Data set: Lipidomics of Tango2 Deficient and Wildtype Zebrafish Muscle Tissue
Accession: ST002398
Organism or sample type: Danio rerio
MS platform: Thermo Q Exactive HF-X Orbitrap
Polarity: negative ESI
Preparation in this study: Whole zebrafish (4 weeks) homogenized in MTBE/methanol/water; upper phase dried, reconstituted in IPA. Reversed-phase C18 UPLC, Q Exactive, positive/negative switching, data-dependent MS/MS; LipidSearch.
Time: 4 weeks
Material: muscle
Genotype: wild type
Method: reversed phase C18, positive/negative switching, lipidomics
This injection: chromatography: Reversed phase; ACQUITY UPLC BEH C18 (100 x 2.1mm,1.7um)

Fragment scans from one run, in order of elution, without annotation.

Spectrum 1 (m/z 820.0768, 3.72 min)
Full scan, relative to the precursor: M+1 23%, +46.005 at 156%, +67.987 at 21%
mass/charge	Abund
60.7800	217
113.8473	89
197.3023	91
215.6829	999
215.7090	224
277.3561	91
432.3493	93
820.0833	735

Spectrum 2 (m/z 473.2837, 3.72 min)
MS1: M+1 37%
mass/charge	Abund
78.9333	20
81.8957	15
125.8724	65
127.8693	47
205.1598	43
412.9893	24
428.0920	29
429.0902	22
473.2836	999

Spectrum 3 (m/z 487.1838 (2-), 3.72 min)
mass/charge	Abund
73.0398	195
78.9581	101
140.0109	67
184.9505	48
196.0379	136
197.0406	53
214.0479	35
215.7229	97
215.7494	68
259.1075	226
288.2932	486
289.2967	999
290.2994	509
487.1857	155

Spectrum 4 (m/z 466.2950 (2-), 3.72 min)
mass/charge	Abund
60.8190	28
78.9580	134
162.8389	106
164.8357	999
168.0428	62
215.4536	187
269.2491	669
301.7050	26
377.2476	35
429.0859	22
430.0015	20

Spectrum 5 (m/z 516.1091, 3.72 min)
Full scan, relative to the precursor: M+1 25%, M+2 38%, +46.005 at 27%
mass/charge	Abund
54.9610	89
59.9832	92
93.8974	88
125.8722	137
127.8694	363
128.8771	145
157.8805	138
159.8596	111
162.8380	129
191.2413	100
341.1785	100
354.1302	97
405.1067	415
407.1033	999

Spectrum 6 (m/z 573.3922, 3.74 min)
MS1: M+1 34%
mass/charge	Abund
78.9579	118
162.8369	86
219.0174	334
260.2462	74
288.2935	999
513.3708	228

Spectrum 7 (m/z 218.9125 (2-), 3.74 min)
mass/charge	Abund
60.6323	108
129.8663	117
160.8417	999
170.9869	279
174.9896	648
175.0375	167
178.9926	482
184.8758	121
190.9930	249
198.9817	334
198.9998	515
201.8354	223
201.8791	86
207.9292	87

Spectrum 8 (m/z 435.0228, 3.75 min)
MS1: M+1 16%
mass/charge	Abund
152.9953	15
215.9298	32
215.9567	27
327.0074	28
328.9831	7
347.0118	22
367.0157	8
374.9887	10
395.0077	7
415.0161	22
425.3885	6
435.0233	999

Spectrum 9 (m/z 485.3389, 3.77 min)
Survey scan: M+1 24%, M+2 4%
mass/charge	Abund
78.9580	47
140.0111	37
196.0381	110
214.0486	24
288.2930	999
485.3408	61

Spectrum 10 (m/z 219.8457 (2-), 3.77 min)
mass/charge	Abund
60.7725	5
129.8665	17
159.8930	7
160.8416	159
161.8561	5
166.8663	6
184.8766	11
201.8348	27
201.8788	8
202.8873	17
215.7388	33
219.8455	999

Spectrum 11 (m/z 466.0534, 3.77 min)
mass/charge	Abund
78.9580	189
162.8388	87
164.8357	999
168.0425	66
196.0379	21
216.1822	42
216.2085	58
269.2491	510
377.2471	38
466.0556	226

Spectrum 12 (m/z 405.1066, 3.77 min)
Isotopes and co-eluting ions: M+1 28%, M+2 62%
mass/charge	Abund
125.8725	270
126.8802	695
128.8771	26
157.8626	44
196.8866	20
216.1767	83
216.2030	38
279.2337	35
301.7011	26
324.9894	24
344.9960	21
364.9941	53
385.0046	41
405.1061	999

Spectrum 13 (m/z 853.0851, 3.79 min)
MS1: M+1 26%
mass/charge	Abund
74.8818	92
213.0139	214
215.9121	999
562.6105	95
853.0885	498

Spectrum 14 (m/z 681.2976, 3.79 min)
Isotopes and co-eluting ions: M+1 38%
mass/charge	Abund
60.9231	274
78.9581	952
143.0107	277
156.8739	126
194.9516	116
209.8249	149
213.0147	865
258.8969	173
452.0338	814
453.0358	999
530.2649	140
653.3004	325
681.2967	409

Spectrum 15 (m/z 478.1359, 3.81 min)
mass/charge	Abund
78.9582	40
125.8725	344
126.8802	150
140.0111	31
141.8675	71
155.8835	43
157.8625	52
168.8911	51
196.0381	79
214.0484	21
281.2490	999
405.1061	624
478.1331	20

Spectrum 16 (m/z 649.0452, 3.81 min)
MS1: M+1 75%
mass/charge	Abund
164.1208	13
213.0130	29
215.1853	188
221.9836	13
258.7414	14
347.0145	29
387.0212	20
435.0226	186
521.0250	12
629.0378	29
649.0453	999

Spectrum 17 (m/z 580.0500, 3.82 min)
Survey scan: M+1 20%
mass/charge	Abund
79.9814	8
99.9244	7
180.0287	8
295.2639	15
310.8124	8
367.0356	92
491.0482	14
555.4224	7
559.0361	15
560.0408	21
580.0502	999

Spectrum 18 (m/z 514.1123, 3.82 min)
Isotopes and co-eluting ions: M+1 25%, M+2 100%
mass/charge	Abund
78.9580	69
125.8724	397
126.8801	115
141.8671	87
155.8834	84
157.8625	113
168.8913	66
169.1690	31
224.0690	54
288.2934	559
289.2960	180
405.1064	999
469.2600	33
478.1350	123

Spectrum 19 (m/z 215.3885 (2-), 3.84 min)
mass/charge	Abund
60.6799	31
122.8936	23
125.8725	999
126.8801	53
128.9951	69
147.0052	22
153.1273	37
157.8627	311
159.0427	28
166.9920	112
170.8701	37
182.8590	152
194.9871	166
195.0059	42

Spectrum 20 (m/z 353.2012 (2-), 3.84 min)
mass/charge	Abund
60.6768	20
79.9562	20
96.9592	315
102.9478	29
122.9753	22
216.6951	73
216.7215	44
264.9947	16
266.9869	16
292.9825	27
301.7022	27
312.9895	33
332.9834	23
353.2010	999

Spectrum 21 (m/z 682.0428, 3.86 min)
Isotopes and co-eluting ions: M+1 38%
mass/charge	Abund
60.9257	48
78.9580	301
128.8775	100
143.0105	165
213.0142	359
229.0098	47
255.2459	43
331.6657	39
331.7103	44
405.0876	126
453.0339	999
650.0516	102
653.3046	60
682.0441	466

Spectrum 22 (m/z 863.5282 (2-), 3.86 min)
mass/charge	Abund
215.8419	673
215.8687	999
234.5510	159
246.6811	132
367.0119	228
407.0264	158
435.0181	466
475.0360	159
1721.3456	182

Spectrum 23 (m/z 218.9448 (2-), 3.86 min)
mass/charge	Abund
125.8718	37
129.8665	60
132.9901	48
135.0244	33
160.8415	999
170.9868	63
174.9894	151
175.0372	41
178.9930	117
184.8763	36
190.9926	59
198.9816	81
198.9996	123
201.8342	93

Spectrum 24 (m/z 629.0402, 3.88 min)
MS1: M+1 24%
mass/charge	Abund
60.9272	35
135.9936	13
148.1908	13
233.2898	13
338.0079	13
347.7555	15
521.0191	19
609.0407	28
629.0395	999

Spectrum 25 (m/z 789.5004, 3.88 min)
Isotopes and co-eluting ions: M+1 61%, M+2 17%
mass/charge	Abund
96.9590	202
219.1083	455
219.1342	284
275.2026	999
301.2945	144
789.4994	793

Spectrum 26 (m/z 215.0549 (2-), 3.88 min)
mass/charge	Abund
116.9952	51
122.8938	59
125.8725	999
126.8810	73
128.9950	147
153.1278	93
157.8626	331
159.0422	63
166.9922	210
182.8597	336
194.9877	349
195.0065	103
197.1183	77
219.1108	86

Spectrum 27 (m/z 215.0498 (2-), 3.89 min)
mass/charge	Abund
60.7466	71
116.9949	45
125.8724	999
126.8802	52
128.9951	78
153.1283	91
157.8626	270
159.0413	50
166.9922	176
182.8596	335
186.8976	51
194.9871	372
195.0065	99
197.1196	59

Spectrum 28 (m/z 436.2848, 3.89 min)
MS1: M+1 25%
mass/charge	Abund
78.9581	400
99.9249	36
140.0110	269
152.9954	43
155.9518	28
158.8463	999
158.9507	38
160.8416	62
196.0380	366
215.9172	83
215.9446	114
239.2380	271
375.2324	43
436.2835	507

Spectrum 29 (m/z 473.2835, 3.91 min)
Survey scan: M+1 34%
mass/charge	Abund
54.9338	12
60.9255	16
125.8722	20
160.8424	16
205.1597	39
218.1416	12
232.7826	12
450.3391	13
466.6731	14
473.2834	999

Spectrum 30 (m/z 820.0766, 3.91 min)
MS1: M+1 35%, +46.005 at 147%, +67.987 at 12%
mass/charge	Abund
60.9247	267
149.8663	123
191.0106	166
597.1323	127
642.8552	139
702.0322	171
702.2037	141
820.0781	999

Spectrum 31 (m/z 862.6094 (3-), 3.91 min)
mass/charge	Abund
301.6562	999
702.1854	684
2370.4421	473

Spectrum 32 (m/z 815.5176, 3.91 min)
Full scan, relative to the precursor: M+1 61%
mass/charge	Abund
60.9245	414
288.2713	232
301.2179	961
452.1072	272
501.2383	229
519.9645	292
568.1303	267
702.1468	443
815.5134	999

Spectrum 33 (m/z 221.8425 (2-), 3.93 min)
mass/charge	Abund
127.8694	11
162.8386	463
176.8364	14
203.8314	24
204.8835	14
221.8426	999

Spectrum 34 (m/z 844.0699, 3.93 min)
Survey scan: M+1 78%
mass/charge	Abund
59.5675	83
60.7663	153
60.7693	172
64.2262	102
85.6529	76
94.5726	82
94.6217	87
95.8274	95
98.6846	85
155.1096	92
215.7759	999
592.2349	96

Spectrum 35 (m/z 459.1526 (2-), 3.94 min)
mass/charge	Abund
50.8412	30
59.9679	31
60.7649	56
69.6400	32
77.7875	31
94.1061	35
101.3486	30
141.1102	34
173.2196	30
215.7626	356
245.0909	999
301.7039	64
377.6522	30
459.1501	226

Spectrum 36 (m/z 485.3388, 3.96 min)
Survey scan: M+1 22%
mass/charge	Abund
78.9579	45
96.9593	24
140.0111	38
196.0378	100
219.0009	31
288.2931	999

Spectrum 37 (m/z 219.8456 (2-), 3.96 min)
mass/charge	Abund
125.8724	8
129.8668	16
160.8416	286
166.8661	7
184.8762	13
201.8345	27
201.8797	15
202.8867	17
219.8455	999

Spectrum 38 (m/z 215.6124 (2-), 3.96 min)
mass/charge	Abund
122.8929	23
125.8725	999
126.8805	77
128.9954	20
157.8627	261
166.9926	52
170.8702	36
171.1029	21
182.8583	43
194.9881	94
195.0064	25
219.1005	57

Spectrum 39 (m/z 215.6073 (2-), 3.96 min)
mass/charge	Abund
60.7735	33
122.8935	21
125.8725	999
126.8804	87
128.9951	30
153.1280	29
157.8625	276
166.9919	58
170.8702	46
182.8592	50
194.9871	84
195.0061	25

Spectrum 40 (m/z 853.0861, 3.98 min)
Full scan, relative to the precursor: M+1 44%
mass/charge	Abund
93.1020	112
109.8433	117
180.2146	114
213.0142	194
219.0210	614
276.7309	131
301.7037	150
385.7948	119
630.4695	148
794.7807	135
853.0858	999

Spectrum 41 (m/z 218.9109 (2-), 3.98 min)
mass/charge	Abund
60.7916	55
129.8663	55
158.8913	54
160.8417	999
174.9899	173
175.0372	76
178.9921	142
190.9918	83
198.9808	128
199.0009	154
201.8348	119
201.8790	49
215.5822	66
215.6081	272

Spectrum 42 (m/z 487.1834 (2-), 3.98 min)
mass/charge	Abund
60.7882	123
60.7913	93
61.9291	65
73.0397	699
85.0399	68
215.5753	198
215.6017	458
243.0052	66
259.1066	999
288.2925	65
289.2964	229
290.2995	73
426.9854	77
487.1832	611

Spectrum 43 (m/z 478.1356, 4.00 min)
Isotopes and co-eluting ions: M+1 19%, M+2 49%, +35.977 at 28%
mass/charge	Abund
60.9267	32
78.9580	52
125.8724	442
126.8802	192
141.8675	62
155.8833	60
157.8627	119
159.8774	23
168.8912	74
196.0383	68
214.0488	27
281.2492	999
369.0883	24
405.1064	945

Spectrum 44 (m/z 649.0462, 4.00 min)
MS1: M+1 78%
mass/charge	Abund
94.0501	15
213.0146	27
215.1871	205
266.2356	14
347.0123	19
356.3058	15
367.0211	28
387.0213	16
435.0228	204
521.0246	18
609.0397	19
629.0402	26
649.0458	999

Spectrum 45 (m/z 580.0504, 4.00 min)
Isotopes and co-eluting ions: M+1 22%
mass/charge	Abund
60.9259	11
96.9661	6
295.2652	22
367.0358	82
452.0316	8
452.5533	7
471.0345	10
491.0474	15
559.0353	17
560.0471	22
580.0502	999

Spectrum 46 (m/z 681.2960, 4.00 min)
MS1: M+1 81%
mass/charge	Abund
78.9580	562
125.8730	151
126.8804	258
143.0112	338
213.0142	478
219.1021	485
394.8859	110
403.0922	440
404.0945	335
452.0369	592
453.0344	999
572.2250	114
650.0581	136
653.3028	148

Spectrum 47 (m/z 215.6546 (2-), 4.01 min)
mass/charge	Abund
122.8937	21
125.8724	999
126.8803	85
128.9955	20
157.8627	312
159.0419	24
166.9922	25
170.8708	40
194.9880	54
219.0820	38

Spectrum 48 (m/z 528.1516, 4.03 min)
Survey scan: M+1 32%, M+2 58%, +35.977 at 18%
mass/charge	Abund
60.9233	50
125.8725	637
126.8802	343
127.8700	43
141.8677	95
155.8835	69
157.8625	155
159.8782	35
160.8420	25
168.8915	74
215.0655	113
215.0920	177
455.1218	999
528.1586	21

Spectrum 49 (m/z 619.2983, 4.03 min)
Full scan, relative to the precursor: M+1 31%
mass/charge	Abund
78.9580	563
107.0159	74
151.8745	57
205.1599	95
215.9449	705
225.8364	58
267.1153	187
351.1736	497
409.8471	74
470.3781	71
619.2950	999

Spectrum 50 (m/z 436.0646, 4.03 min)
mass/charge	Abund
78.9580	360
140.0112	208
152.9953	39
158.8462	999
159.8938	36
160.8409	25
196.0380	305
215.9249	97
215.9509	34
239.2383	214
375.2316	34
401.0940	24

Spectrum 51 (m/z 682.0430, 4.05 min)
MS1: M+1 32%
mass/charge	Abund
78.9582	147
126.8795	64
128.8775	125
143.0107	192
213.0143	407
215.8367	105
215.8629	415
239.0111	58
396.2361	47
404.0919	90
405.0883	276
453.0337	999
650.0613	84
682.0428	442

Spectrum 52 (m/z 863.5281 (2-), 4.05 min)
mass/charge	Abund
140.3585	121
216.6967	173
216.7175	999
289.2091	111
299.9824	148
435.0229	201

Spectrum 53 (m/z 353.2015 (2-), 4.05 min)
mass/charge	Abund
60.7993	29
79.9556	17
93.7945	19
96.9592	361
122.9744	19
146.9384	20
194.9867	17
215.5556	181
266.9868	18
292.9866	19
301.7030	37
312.9896	32
332.9954	49
353.2013	999

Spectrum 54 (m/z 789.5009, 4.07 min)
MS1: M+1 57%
mass/charge	Abund
96.9592	49
215.9254	100
215.9512	312
231.2128	76
275.2024	999
275.2341	73
513.2906	168
789.5024	806

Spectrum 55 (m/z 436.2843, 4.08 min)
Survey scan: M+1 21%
mass/charge	Abund
60.9292	61
78.9581	636
121.9994	31
140.0112	438
158.8462	999
160.8413	31
196.0378	539
215.0321	46
215.0549	370
239.2380	405
272.9928	31
328.0107	31
375.2317	68
436.2843	719

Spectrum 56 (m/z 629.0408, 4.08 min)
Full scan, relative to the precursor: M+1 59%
mass/charge	Abund
51.9375	13
52.0690	13
58.8979	13
230.7662	14
243.0405	17
272.0657	14
609.0350	23
629.0394	999

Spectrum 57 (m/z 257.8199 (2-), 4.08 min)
mass/charge	Abund
218.1205	31
219.8455	474
221.8426	999
257.8191	27

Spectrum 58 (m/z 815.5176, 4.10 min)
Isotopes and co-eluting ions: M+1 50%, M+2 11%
mass/charge	Abund
102.8978	122
217.0275	999
257.2287	136
301.2180	496
301.6986	158
391.3994	143
476.3925	125
513.2888	147
815.5097	631

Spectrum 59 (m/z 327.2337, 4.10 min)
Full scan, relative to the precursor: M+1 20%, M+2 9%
mass/charge	Abund
59.0128	337
135.1170	46
226.9924	38
229.1959	137
240.9903	37
258.8725	37
283.2439	516
286.9924	166
307.0013	448
309.2458	48
314.9180	41
327.2310	999

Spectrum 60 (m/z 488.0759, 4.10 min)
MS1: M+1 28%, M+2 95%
mass/charge	Abund
73.0396	27
125.8722	34
160.8416	999
453.1055	26
488.0761	183

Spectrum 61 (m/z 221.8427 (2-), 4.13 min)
mass/charge	Abund
60.7840	7
154.9921	6
162.8387	245
176.8368	12
184.8757	6
186.8728	7
202.8869	6
203.8316	20
203.8753	9
204.8839	13
215.6532	41
219.8448	5
221.8426	999
239.8536	6

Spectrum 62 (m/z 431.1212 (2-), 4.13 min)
mass/charge	Abund
57.0088	81
60.9265	187
78.9582	129
125.8726	209
126.8803	571
173.0576	588
199.0377	782
231.0108	108
231.0751	999
237.3777	79
301.6543	95
390.9980	168
411.0036	311
431.1228	951

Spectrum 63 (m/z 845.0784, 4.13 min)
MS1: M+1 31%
mass/charge	Abund
60.9212	528
60.9242	658
205.0178	399
701.7380	783
845.0790	999

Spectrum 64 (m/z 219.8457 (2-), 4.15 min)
mass/charge	Abund
129.8668	16
160.8416	178
166.8655	5
184.8761	13
201.8350	18
201.8804	10
202.8872	21
218.1628	12
219.8456	999

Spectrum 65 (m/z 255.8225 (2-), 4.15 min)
mass/charge	Abund
219.8455	999

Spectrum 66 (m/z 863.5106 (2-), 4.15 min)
mass/charge	Abund
119.6594	337
124.6809	343
207.2927	331
301.7066	672
367.0158	488
435.0202	999
436.0251	494
503.8172	382
580.0436	625
650.0524	600
701.2797	459

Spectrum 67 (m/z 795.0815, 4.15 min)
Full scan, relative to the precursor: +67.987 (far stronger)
mass/charge	Abund
61.9713	293
64.8945	248
200.8415	271
304.0542	242
509.2838	267
688.0942	289
795.0781	999

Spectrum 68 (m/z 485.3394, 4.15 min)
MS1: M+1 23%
mass/charge	Abund
78.9584	35
81.9488	27
96.9593	67
117.1527	30
158.8463	312
160.8417	37
196.0387	78
280.9057	26
288.2930	999
288.3284	54
291.6809	26
325.2741	27
424.9959	30
485.3465	57

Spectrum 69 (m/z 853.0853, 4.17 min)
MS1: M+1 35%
mass/charge	Abund
65.8840	129
107.8759	171
108.0113	141
213.0133	357
219.0903	611
301.7007	182
408.4473	146
458.8394	142
853.0927	999

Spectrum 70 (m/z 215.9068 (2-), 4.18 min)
mass/charge	Abund
125.8724	999
126.8804	72
127.8696	23
157.8624	270
170.8704	36
219.0930	67

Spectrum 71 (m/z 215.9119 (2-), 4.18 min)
mass/charge	Abund
125.8724	999
126.8802	81
157.8624	294
170.8704	31
219.0882	54

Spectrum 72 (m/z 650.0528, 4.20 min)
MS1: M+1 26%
mass/charge	Abund
98.1080	36
100.0111	39
128.9422	41
202.8972	38
213.0151	183
215.1711	119
215.1973	409
328.0131	41
348.0192	46
367.0248	47
368.0260	41
435.0235	101
436.0272	93
650.0494	999

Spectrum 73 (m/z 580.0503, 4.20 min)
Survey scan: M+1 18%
mass/charge	Abund
295.2658	16
367.0349	94
368.2466	9
395.9095	8
471.0222	9
491.0470	18
559.0341	18
560.0425	25
580.0500	999

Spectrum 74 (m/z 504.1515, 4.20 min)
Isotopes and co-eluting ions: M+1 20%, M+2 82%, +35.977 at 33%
mass/charge	Abund
125.8724	483
126.8805	232
127.8693	54
141.8676	75
155.8831	65
157.8624	132
162.8387	39
168.8912	94
259.8032	30
279.2357	39
307.2664	63
395.1026	40
431.1220	999
462.6972	32

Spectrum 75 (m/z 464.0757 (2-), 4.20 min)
mass/charge	Abund
60.7696	33
78.9579	85
125.8726	27
140.0117	46
160.8417	999
162.8389	160
196.0380	34
215.7166	36
215.7414	178
391.1089	20
429.1075	33
464.0749	236

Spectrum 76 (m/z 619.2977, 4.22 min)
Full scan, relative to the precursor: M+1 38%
mass/charge	Abund
78.9581	539
134.8726	41
138.0898	37
205.1598	80
267.1164	190
285.1266	50
329.0668	34
351.1734	592
382.0210	38
514.9403	40
619.2973	999

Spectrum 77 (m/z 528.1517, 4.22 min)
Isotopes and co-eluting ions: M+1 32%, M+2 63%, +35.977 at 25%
mass/charge	Abund
125.8724	651
126.8803	351
141.8672	129
155.8837	47
157.8627	131
168.8915	68
219.1098	81
239.9417	27
455.1220	999
528.1489	32

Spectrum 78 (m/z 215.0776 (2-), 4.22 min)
mass/charge	Abund
116.9950	39
122.8930	57
125.8725	999
126.8801	56
128.9946	59
153.1277	43
157.8626	277
166.9918	145
167.0086	39
170.8699	44
182.8600	92
194.9870	225
195.0066	53
219.1144	90

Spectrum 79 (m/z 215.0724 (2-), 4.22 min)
mass/charge	Abund
122.8934	49
125.8724	999
126.8803	62
128.9952	65
153.1285	45
157.8623	278
166.9915	117
170.8708	48
171.1021	46
182.8594	127
194.9876	246
195.0060	44
197.1185	55
215.0701	48

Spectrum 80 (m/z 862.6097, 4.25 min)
mass/charge	Abund
83.0386	311
143.0969	284
151.0974	279
213.0149	876
219.1062	999
219.1313	508
253.0823	370
367.0205	293
383.2531	266
484.7939	399
621.1268	324
668.3544	321

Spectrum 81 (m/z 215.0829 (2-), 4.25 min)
mass/charge	Abund
60.7722	51
122.8936	58
125.8724	999
126.8803	52
128.9948	57
153.1288	41
157.8628	266
159.0421	40
166.9924	132
170.8707	48
182.8600	154
194.9872	221
195.0066	70
197.1182	54

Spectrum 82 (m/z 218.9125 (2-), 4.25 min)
mass/charge	Abund
60.9261	122
129.8665	128
160.8417	999
170.9870	165
174.9899	358
175.0196	87
175.0372	145
178.9924	152
190.9921	121
198.9819	268
198.9999	244
199.0173	76
201.8341	215
202.8861	109

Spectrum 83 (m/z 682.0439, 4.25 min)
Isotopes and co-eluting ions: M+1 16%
mass/charge	Abund
60.9221	84
128.0730	36
143.0112	187
154.9381	37
213.0144	331
239.0101	41
396.9018	41
452.0368	52
453.0334	999
650.0515	79
682.0422	479

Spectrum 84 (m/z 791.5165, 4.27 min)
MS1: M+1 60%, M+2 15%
mass/charge	Abund
60.9307	80
77.0364	23
96.9594	45
119.1574	34
215.0443	225
215.0712	185
277.1834	51
277.2177	999
471.4709	30
513.2919	66
535.7720	28
599.8619	29
611.7742	26
791.5170	480

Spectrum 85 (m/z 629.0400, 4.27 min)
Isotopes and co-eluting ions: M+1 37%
mass/charge	Abund
69.1026	15
360.9642	17
481.0138	17
609.0313	28
629.0396	999

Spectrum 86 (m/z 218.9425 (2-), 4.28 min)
mass/charge	Abund
129.8662	105
132.9902	59
160.8416	999
170.9867	102
174.9894	314
178.9921	141
190.9914	106
198.9816	87
198.9994	195
201.8358	181
201.8788	63
202.8872	76
215.5839	86
215.6089	333

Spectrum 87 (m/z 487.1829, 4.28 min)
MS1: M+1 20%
mass/charge	Abund
73.0398	119
125.8726	28
158.8460	87
158.9507	26
160.8416	999
259.1069	180
453.1067	30
487.1852	105

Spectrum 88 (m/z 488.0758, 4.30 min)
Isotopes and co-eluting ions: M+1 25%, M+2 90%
mass/charge	Abund
125.8725	31
160.8416	999
217.0187	22
453.1074	25
488.0758	210

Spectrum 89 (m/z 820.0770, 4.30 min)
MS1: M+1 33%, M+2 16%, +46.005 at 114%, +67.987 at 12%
mass/charge	Abund
60.9262	406
170.0219	169
175.1249	165
195.0423	155
312.1645	170
463.2293	149
702.2650	193
820.0784	999

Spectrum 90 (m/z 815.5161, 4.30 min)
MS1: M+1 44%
mass/charge	Abund
60.9244	380
106.0543	183
257.2286	252
301.2190	797
513.2928	365
728.1128	225
815.5208	999

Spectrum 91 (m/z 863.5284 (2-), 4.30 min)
mass/charge	Abund
125.4474	339
126.3003	315
434.2020	330
435.0166	999
649.0319	423
650.0518	446
682.0424	403
702.4561	409
702.5730	407
778.9542	427
892.4762	329
925.3656	321
1089.7098	384
